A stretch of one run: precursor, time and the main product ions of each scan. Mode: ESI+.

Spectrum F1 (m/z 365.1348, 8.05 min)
# +++, >40%
82.025,218.054,227.941,347.266,363.211,363.311,365.134
# ++, 10-40%
109.972,149.018,163.907,205.990,207.182,220.217,226.955,232.990,272.876,320.792,323.347

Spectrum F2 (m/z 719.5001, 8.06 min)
# +++, >40%
117.094,133.085,184.861,226.955,267.179,324.889,327.284,331.157,337.106,339.244,343.173,407.820,412.975,435.704,578.095,646.051,699.993,716.504

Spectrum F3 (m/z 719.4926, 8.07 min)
# +++, >40%
719.483
# ++, 10-40%
111.115,283.824,284.843,337.095,362.840,405.339,418.764,446.723,447.282,462.768,490.713,500.840,586.042,607.839,630.128,653.205,715.535

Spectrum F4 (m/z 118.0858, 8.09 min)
# +++, >40%
118.086
# ++, 10-40%
114.959

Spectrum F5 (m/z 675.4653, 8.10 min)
# +++, >40%
675.463
# ++, 10-40%
96.921,135.120,166.090,219.147,259.089,280.901,281.131,285.165,315.174,353.211,417.183,419.216,512.770,544.686,552.905,554.917,594.974

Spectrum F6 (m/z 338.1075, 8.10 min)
# +++, >40%
125.031,125.093,181.941,195.200,213.859,226.219,255.880,293.091,298.184,300.798,335.873,336.179
# ++, 10-40%
272.788,284.162
# +, <10%
253.039

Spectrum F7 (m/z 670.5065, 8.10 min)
# +++, >40%
158.992,168.035,206.116,211.231,279.108,300.909,301.264,350.258,355.089,391.901,461.174,531.415,670.506
# ++, 10-40%
134.091,271.826,539.133,597.643,668.659

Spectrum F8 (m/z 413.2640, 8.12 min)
# +++, >40%
125.091,168.035,175.958,184.891,201.973,217.078,220.922,221.150,228.119,276.917,310.992,324.821,361.996,374.723,411.352,411.409,411.708,413.263

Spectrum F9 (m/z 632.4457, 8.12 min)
# +++, >40%
133.087,158.964,180.910,278.922,378.744,517.164,533.278,542.962,603.456,632.443
# ++, 10-40%
230.938,277.851,432.941,496.592,496.915,500.764,574.021,589.015

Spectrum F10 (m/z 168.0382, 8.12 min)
# +++, >40%
124.088,137.061,151.008,158.053,168.041

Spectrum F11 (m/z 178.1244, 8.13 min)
# +++, >40%
178.121
# ++, 10-40%
119.058,161.971

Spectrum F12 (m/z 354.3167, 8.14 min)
# +++, >40%
331.299,354.317
# ++, 10-40%
79.029,99.064,127.092,131.088,147.085,149.097,313.292,332.304,333.297,349.304
# +, <10%
75.028,97.049,117.073,129.072,167.183,331.017

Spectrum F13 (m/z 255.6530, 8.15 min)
# +++, >40%
97.111,115.963,120.983,128.957,139.984,159.087,215.890,233.900,234.029,251.907
# ++, 10-40%
77.008,183.168,191.980,210.875,221.008,228.918

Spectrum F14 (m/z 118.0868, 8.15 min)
# +++, >40%
96.515,118.089
# ++, 10-40%
112.092

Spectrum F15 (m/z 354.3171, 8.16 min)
# +++, >40%
331.304,354.316
# ++, 10-40%
95.019,99.063,113.074,295.282,313.293,314.287,322.940,332.303,333.310,349.316
# +, <10%
97.045,100.060,102.040,123.067,127.151,261.225

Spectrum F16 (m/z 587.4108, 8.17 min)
# +++, >40%
587.414
# ++, 10-40%
184.889,221.132,242.851,251.943,275.863,279.238,304.992,364.413,375.166,431.202,517.970,530.294,540.380,562.167,584.364,584.465
# +, <10%
543.597

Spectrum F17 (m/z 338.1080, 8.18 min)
# +++, >40%
151.109,169.873,184.886,185.885,218.874,219.212,221.227,256.921,265.224,320.284,321.256,336.172,338.109
# ++, 10-40%
239.154,295.937,320.679,336.227

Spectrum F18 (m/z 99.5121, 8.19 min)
# +++, >40%
76.928,92.947,97.002,97.017
# ++, 10-40%
88.001

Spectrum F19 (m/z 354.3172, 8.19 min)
# +++, >40%
331.301,332.311,349.318,354.315
# ++, 10-40%
90.978,97.019,99.061,101.041,113.075,117.073,131.084,181.148,262.872,268.002,314.289,316.227,331.223,331.350

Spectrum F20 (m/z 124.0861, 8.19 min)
# +++, >40%
124.087
# ++, 10-40%
123.083,123.979,124.035

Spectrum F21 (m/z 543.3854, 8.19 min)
# +++, >40%
543.390
# ++, 10-40%
128.951,147.015,540.348
# +, <10%
87.027,98.918,184.889,200.952,201.101,228.882,273.945,314.755,334.302,337.103,341.945,422.152,474.837,479.357

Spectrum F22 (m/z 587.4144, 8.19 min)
# +++, >40%
587.409
# ++, 10-40%
200.952,285.813,304.170,317.218,365.131,367.299,387.831,400.758,421.719,427.828,429.919,527.145,543.986,544.376,569.781,585.412,585.807

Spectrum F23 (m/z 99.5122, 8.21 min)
# +++, >40%
97.011
# ++, 10-40%
78.995,88.001,89.002,94.937,97.086

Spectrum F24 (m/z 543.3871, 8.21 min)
# +++, >40%
499.848,543.389
# ++, 10-40%
200.949,216.922,242.835,242.857,309.168,344.777,369.080,371.827,426.783,429.964,470.553,498.489,499.199,504.401,535.180,541.531

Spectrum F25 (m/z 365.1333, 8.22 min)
# +++, >40%
349.273,365.129
# ++, 10-40%
80.949,82.944,109.003,133.926,149.022,226.943,230.210,231.085,232.211,240.123,284.846,303.833,320.857,360.081,363.328
# +, <10%
97.098

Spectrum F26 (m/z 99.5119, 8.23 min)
# +++, >40%
78.999,88.005,89.000,97.009,98.011
# ++, 10-40%
97.072

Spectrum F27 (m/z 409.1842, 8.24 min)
# +++, >40%
172.114
# ++, 10-40%
90.974,116.052,117.060,158.979,173.118,174.111,185.887,201.031,204.085,207.113,271.145,288.110,339.277,360.115,362.919,386.966,409.178

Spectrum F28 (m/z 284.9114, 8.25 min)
# +++, >40%
217.124,245.180,261.022,261.896,262.882,263.891,267.121,279.900
# ++, 10-40%
245.880,283.114

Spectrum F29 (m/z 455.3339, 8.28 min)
# +++, >40%
455.330
# ++, 10-40%
116.053,133.083,224.009,266.907,292.272,348.798,410.773,419.000,453.488
# +, <10%
186.886,279.743,316.174,398.791,409.303,415.200,437.283,451.007

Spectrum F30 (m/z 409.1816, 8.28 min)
# +++, >40%
116.058,118.051,162.926,172.114,174.104,179.096,211.048,237.904,239.988,267.156,325.151,344.036
# ++, 10-40%
206.073,248.177,268.080,282.122,407.191,407.267

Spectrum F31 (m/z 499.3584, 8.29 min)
# +++, >40%
499.357
# ++, 10-40%
98.101,146.998,152.007,206.867,226.950,346.818,354.306,360.277,384.257,431.763,453.747,456.329,456.834,457.230,475.874,476.406,493.337

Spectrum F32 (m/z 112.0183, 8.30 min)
# +++, >40%
97.010,100.011,106.017,108.015,110.018
# ++, 10-40%
88.007,89.002,91.009,92.001,98.007,98.999,100.942,100.954,107.011,109.021
# +, <10%
110.068

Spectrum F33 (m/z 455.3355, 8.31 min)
# +++, >40%
455.331
# ++, 10-40%
213.885,232.130,242.932,245.077,264.063,283.141,288.296,289.140,294.980,365.279,389.897,395.238,397.823,398.327,408.219,451.045,453.341

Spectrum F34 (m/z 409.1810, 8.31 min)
# +++, >40%
170.106,172.113
# ++, 10-40%
116.047,140.070,174.125,176.206,179.094,204.099,261.199,293.943,298.785,332.741,341.232,344.335,345.184,388.780,393.340,407.187

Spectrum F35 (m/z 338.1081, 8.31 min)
# +++, >40%
163.071,169.050,184.886,279.092,310.838,322.308,338.110
# ++, 10-40%
175.979,193.012,199.950,205.199,208.963,225.103,240.151,253.903,260.856,286.934,295.886

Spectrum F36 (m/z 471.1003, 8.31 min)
# +++, >40%
103.049,104.975,171.015,172.126,173.119,200.938,230.253,250.859,302.073,302.187,323.891,331.212,334.840,358.149,368.218,371.142,433.906,466.832

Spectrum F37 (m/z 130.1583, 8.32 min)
# +++, >40%
111.018,130.157
# ++, 10-40%
97.014,109.013,109.028,116.970
# +, <10%
118.015

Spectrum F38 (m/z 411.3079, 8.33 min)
# +++, >40%
411.309
# ++, 10-40%
172.113,172.139,173.120,197.026,203.134,205.092,206.082,219.053,275.111,284.786,287.254,297.090,339.864,350.195,360.274,364.888,393.300

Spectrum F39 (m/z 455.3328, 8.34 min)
# +++, >40%
109.096,123.847,139.086,195.067,199.891,216.914,218.762,221.097,262.908,299.249,312.941,392.193,409.380,411.273,413.263,448.305,452.816,453.264

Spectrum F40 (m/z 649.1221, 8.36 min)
# +++, >40%
649.114
# ++, 10-40%
81.033,95.083,184.897,189.118,324.864,337.108,338.110,353.270,362.946,363.882,447.682,459.020,466.191,479.060,544.639,582.611,647.432

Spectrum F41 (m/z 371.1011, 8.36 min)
# +++, >40%
147.063,148.014,214.007,237.827,267.007,280.028,299.056,301.071,308.888,333.811,352.210,355.084,356.080,357.062,368.412,369.300,369.408
# ++, 10-40%
285.011

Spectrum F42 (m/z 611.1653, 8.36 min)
# +++, >40%
207.040,221.079,223.066,265.026,267.004,281.754,285.014,286.012,290.158,299.067,300.052,301.050,305.926,355.071,357.071,371.105,372.105,373.090

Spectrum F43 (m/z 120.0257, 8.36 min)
# +++, >40%
119.092,120.010
# ++, 10-40%
119.068,119.957,119.977

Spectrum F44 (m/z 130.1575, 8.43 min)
# +++, >40%
111.021,130.158
# ++, 10-40%
87.025,96.064,97.011,106.006,115.960,116.969,120.031
# +, <10%
113.003,118.017

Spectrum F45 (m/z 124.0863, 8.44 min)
# +++, >40%
124.086
# ++, 10-40%
123.054,123.959,124.034
# +, <10%
123.093

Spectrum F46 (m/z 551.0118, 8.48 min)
# +++, >40%
182.897,192.179,229.927,395.249,527.984,528.994
# ++, 10-40%
175.987,181.943,323.973,343.767,384.735,394.467,528.505,537.003,538.007,539.473,541.004,548.823

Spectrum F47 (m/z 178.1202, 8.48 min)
# +++, >40%
155.933,161.056,171.985,178.124
# ++, 10-40%
91.054,104.954,119.047,135.925,153.937

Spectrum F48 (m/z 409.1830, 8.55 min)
# +++, >40%
90.910,172.117,335.258,340.795
# ++, 10-40%
134.091,168.045,170.962,192.187,195.122,204.097,255.085,261.954,321.886,325.897,352.068,391.338,407.158,407.290

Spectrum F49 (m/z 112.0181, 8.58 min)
# +++, >40%
88.006,97.009,98.009,100.014,101.011,109.022
# ++, 10-40%
87.869,97.035,99.901,102.060,106.008,106.031,107.009,108.009,108.075,109.922,109.950,110.018

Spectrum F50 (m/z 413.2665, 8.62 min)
# +++, >40%
198.049,375.286,390.309,411.291,411.321,413.265
# ++, 10-40%
159.986,161.195,172.105,175.133,184.886,278.109,301.124,395.348,395.376,396.151,405.248,411.369

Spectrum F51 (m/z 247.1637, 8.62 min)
# +++, >40%
124.089,176.977
# ++, 10-40%
193.966,222.987,245.105

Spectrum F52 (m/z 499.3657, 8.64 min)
# +++, >40%
89.058,137.038,158.957,210.082,226.956,246.111,280.072,288.842,304.079,364.922,379.863,385.115,408.777,408.825,457.310,475.395,496.348,497.385

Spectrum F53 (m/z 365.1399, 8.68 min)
# +++, >40%
90.980,107.992,184.903,199.035,226.956,248.005,250.900,275.164,294.820,302.885,309.005,344.184,345.317,349.304
# ++, 10-40%
252.872,267.304,302.844,304.916

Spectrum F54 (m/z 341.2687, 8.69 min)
# +++, >40%
173.915,203.054,240.235,282.029,298.855,299.185,303.041,341.264
# ++, 10-40%
120.983,162.906,163.074,206.894,224.867,235.907,253.097,326.153,339.114,339.337

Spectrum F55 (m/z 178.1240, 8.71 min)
# +++, >40%
178.122
# ++, 10-40%
119.044,120.045,136.070,153.930

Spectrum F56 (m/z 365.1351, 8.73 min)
# +++, >40%
80.947,105.030,109.102,129.989,139.072,140.900,158.964,176.967,181.944,182.113,227.966,235.110,236.897,252.894,279.281,324.135,336.910
# ++, 10-40%
363.231

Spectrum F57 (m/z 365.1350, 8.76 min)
# +++, >40%
97.062,190.897,196.864,226.948,252.887,289.167,302.165,358.092
# ++, 10-40%
167.086,203.048,241.094,363.256

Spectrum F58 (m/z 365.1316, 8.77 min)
# +++, >40%
247.085,365.134
# ++, 10-40%
90.980,226.964,250.865,263.847,284.833,323.161,323.919,347.322,363.173

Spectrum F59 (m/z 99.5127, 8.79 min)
# +++, >40%
74.939,88.004,97.008,98.007
# ++, 10-40%
75.941,82.877

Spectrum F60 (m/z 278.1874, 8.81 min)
# +++, >40%
80.947,132.982,178.082,196.987,218.145,233.128,234.130,242.839,254.173,278.188
# ++, 10-40%
151.080,191.087,205.098,207.755,254.937,256.052

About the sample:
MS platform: maXis
Method: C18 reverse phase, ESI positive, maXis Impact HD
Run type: blank
Title: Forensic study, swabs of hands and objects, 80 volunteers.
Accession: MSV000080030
